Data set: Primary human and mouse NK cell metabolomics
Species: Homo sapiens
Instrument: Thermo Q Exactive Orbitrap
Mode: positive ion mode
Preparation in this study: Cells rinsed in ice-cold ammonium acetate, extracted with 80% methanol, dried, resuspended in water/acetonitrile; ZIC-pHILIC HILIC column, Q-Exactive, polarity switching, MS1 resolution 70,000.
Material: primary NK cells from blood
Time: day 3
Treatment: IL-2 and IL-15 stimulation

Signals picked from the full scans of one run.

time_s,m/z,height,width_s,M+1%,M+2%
903,182.023,5.8e3,154,-,-
903,421.172,5.6e3,109,-,-
903,677.773,5.3e3,30,-,-
903,236.081,4.5e3,30,-,-
903,145.133,4.4e3,54,-,-
903,375.188,4.0e3,17,-,-
903,145.019,4.0e3,33,-,-
903,113.109,3.4e3,20,-,-
906,464.843,2.6e4,43,-,-
906,636.780,1.7e4,30,-,-
906,546.791,1.5e4,40,-,-
906,652.755,1.2e4,37,-,-
906,440.827,1.1e4,34,-,-
906,143.030,9.3e3,163,-,-
906,782.734,6.9e3,30,-,-
906,462.819,5.9e3,30,-,-
906,504.803,5.6e3,30,-,-
909,455.844,1.1e4,30,-,-
909,586.784,1.1e4,37,-,-
909,356.855,9.9e3,43,-,-
909,531.815,7.7e3,37,-,-
909,396.847,7.5e3,40,-,-
909,692.748,6.7e3,37,-,-
909,571.809,6.6e3,27,-,-
909,568.782,6.3e3,27,-,-
909,150.077,6.3e3,177,-,-
909,550.811,6.0e3,27,-,-
909,502.810,4.6e3,24,-,-
913,174.038,8.9e3,150,-,-
913,378.904,6.1e3,33,-,-
913,423.960,5.1e3,40,-,-
913,504.835,4.6e3,34,-,-
913,402.015,4.4e3,34,-,-
916,286.928,1.1e4,44,-,-
916,484.842,6.2e3,24,-,-
916,496.819,5.6e3,30,-,-
916,418.871,4.8e3,30,-,-
920,88.076,9.5e4,183,-,-
920,202.068,7.4e4,159,-,-
920,263.146,3.6e4,114,-,-
920,508.826,1.4e4,30,-,-
920,228.006,1.1e4,30,-,-
920,561.807,1.0e4,23,-,-
920,300.645,7.4e3,40,-,-
923,130.957,7.2e4,10,-,-
923,126.055,1.2e4,34,-,-
926,128.945,1.0e5,23,-,-
926,236.072,3.8e4,152,-,-
929,128.963,7.6e4,19,-,-
929,625.801,7.2e4,23,-,-
929,128.968,5.9e4,19,-,-
929,582.271,4.6e4,43,31,-
929,815.747,4.2e4,19,-,-
929,802.784,3.6e4,16,-,-
929,678.781,3.2e4,23,-,-
929,835.755,3.2e4,29,-,-
929,908.746,2.4e4,29,-,-
929,180.964,2.2e4,76,-,-
929,317.996,2.1e4,29,-,-
929,144.993,1.7e4,46,-,-
933,605.791,1.1e5,19,-,-
933,477.845,1.1e5,13,-,-
933,656.801,1.1e5,19,-,-
933,826.737,1.0e5,19,-,-
933,583.810,1.0e5,23,-,-
933,800.810,9.9e4,16,-,-
933,844.775,9.8e4,19,-,-
933,603.819,9.8e4,16,-,-
933,667.791,9.3e4,19,-,-
933,317.915,9.3e4,16,-,-
933,466.855,9.2e4,19,-,-
933,634.819,9.1e4,13,-,-
933,968.774,9.1e4,16,-,-
933,623.828,8.6e4,13,-,-
933,687.801,8.5e4,16,-,-
933,729.791,7.7e4,16,-,-
933,866.760,7.6e4,19,-,-
933,212.935,7.5e4,19,-,-
933,709.782,7.3e4,19,-,-
933,360.877,7.1e4,16,-,-
933,357.908,7.0e4,16,-,-
933,572.804,7.0e4,16,-,-
933,625.783,6.7e4,23,-,-
933,884.793,6.6e4,16,-,-
933,870.700,6.4e4,16,-,-
933,645.809,6.3e4,19,-,-
933,711.755,6.3e4,19,-,-
933,848.719,6.3e4,23,-,-
933,751.774,6.2e4,19,-,-
933,539.846,5.8e4,16,-,-
933,793.765,5.7e4,23,-,-
933,762.765,5.7e4,16,-,-
933,855.766,5.6e4,19,-,-
933,678.769,5.4e4,16,-,-
933,990.756,5.3e4,16,-,-
933,954.683,5.3e4,19,-,-
933,127.970,5.2e4,23,-,-
933,813.773,5.1e4,19,-,-
933,447.347,5.0e4,16,-,-
933,497.854,5.0e4,16,-,-
933,398.884,4.6e4,16,-,-
933,824.765,4.5e4,23,-,-
933,256.058,4.5e4,29,-,-
933,773.756,4.5e4,19,-,-
933,718.801,4.4e4,23,-,-
933,837.726,4.4e4,23,-,-
933,877.747,4.2e4,19,-,-
933,423.879,4.2e4,13,-,-
933,888.738,4.2e4,19,-,-
933,749.801,4.2e4,23,-,-
933,526.882,4.2e4,16,-,-
933,700.766,4.2e4,19,-,-
933,84.964,3.7e4,13,-,-
933,689.773,3.6e4,22,-,-
933,784.742,3.3e4,19,-,-
933,941.719,3.3e4,19,-,-
933,939.748,3.2e4,16,-,-
933,897.757,3.2e4,26,-,-
933,707.810,3.1e4,19,-,-
933,500.328,3.1e4,19,-,-
933,73.196,3.1e4,13,-,-
933,455.864,3.1e4,19,-,-
933,795.737,3.1e4,29,-,-
933,612.837,3.0e4,16,-,-
933,436.357,3.0e4,16,-,-
933,791.793,2.7e4,23,-,-
933,833.782,2.7e4,16,-,-
933,467.343,2.6e4,19,-,-
933,171.099,2.6e4,23,-,-
933,398.840,2.5e4,22,-,-
933,822.740,2.4e4,23,-,-
933,875.775,2.4e4,23,-,-
933,553.312,2.4e4,19,-,-
933,292.875,2.3e4,19,-,-
933,817.719,2.2e4,19,-,-
933,753.746,2.1e4,29,-,-
933,846.747,2.0e4,26,-,-
933,70.754,1.9e4,13,-,-
933,542.320,1.9e4,26,-,-
933,930.729,1.8e4,26,-,-
933,291.639,1.8e4,33,-,-
933,162.953,1.8e4,23,-,-
933,251.944,1.8e4,13,-,-
933,899.728,1.7e4,26,-,-
933,216.066,1.6e4,36,-,-
933,526.829,1.5e4,19,-,-
933,857.736,1.2e4,26,-,-
936,252.025,1.1e5,26,-,-
936,932.702,6.5e4,16,-,-
936,274.897,5.8e4,16,-,-
936,296.051,5.7e4,29,-,-
936,740.783,5.5e4,26,-,-
936,665.818,5.2e4,16,-,-
936,405.198,5.2e4,70,18,-
936,771.783,5.1e4,23,-,-
936,950.738,5.0e4,19,-,-
936,886.765,4.4e4,16,-,-
936,600.282,3.4e4,73,-,-
936,211.951,3.3e4,16,-,-
936,910.721,3.3e4,23,-,-
936,157.083,3.0e4,19,-,-
936,919.738,2.9e4,23,-,-
936,128.932,2.7e4,19,-,-
936,250.177,2.3e4,19,-,-
936,731.760,2.1e4,26,-,-
936,615.311,2.0e4,23,-,-
936,647.782,1.9e4,29,-,-
936,943.687,1.9e4,29,-,-
936,462.145,1.8e4,33,-,-
936,332.868,1.8e4,66,-,-
936,362.022,1.7e4,26,-,-
936,780.801,1.7e4,19,-,-
936,509.347,1.7e4,23,-,-
936,806.727,1.5e4,29,-,-
939,128.937,4.8e4,23,-,-
939,360.323,2.9e4,80,-,-
939,357.989,1.5e4,26,-,-
942,316.187,3.5e4,40,-,-
942,140.971,2.7e4,86,-,-
942,112.076,1.1e4,69,-,-
942,252.144,9.8e3,373,-,-
946,90.055,1.5e4,333,-,-
946,198.209,8.4e3,121,-,-
949,126.055,1.1e4,107,-,-
949,166.107,5.9e3,424,-,-
952,290.883,1.1e5,14,-,-
952,356.855,7.4e4,14,-,-
952,228.006,3.8e4,17,-,-
952,182.949,1.1e4,17,-,-
952,138.055,7.7e3,427,-,-
956,266.865,1.1e5,14,-,-
956,306.857,8.8e4,10,-,-
956,184.920,5.6e4,14,-,-
956,268.863,1.7e4,10,-,-
959,78.956,8.0e4,24,-,-
959,200.894,5.0e4,31,-,-
959,404.777,3.5e4,24,-,-
959,444.769,1.9e4,24,-,-
959,376.296,1.5e4,38,-,-
959,648.653,1.4e4,10,-,-
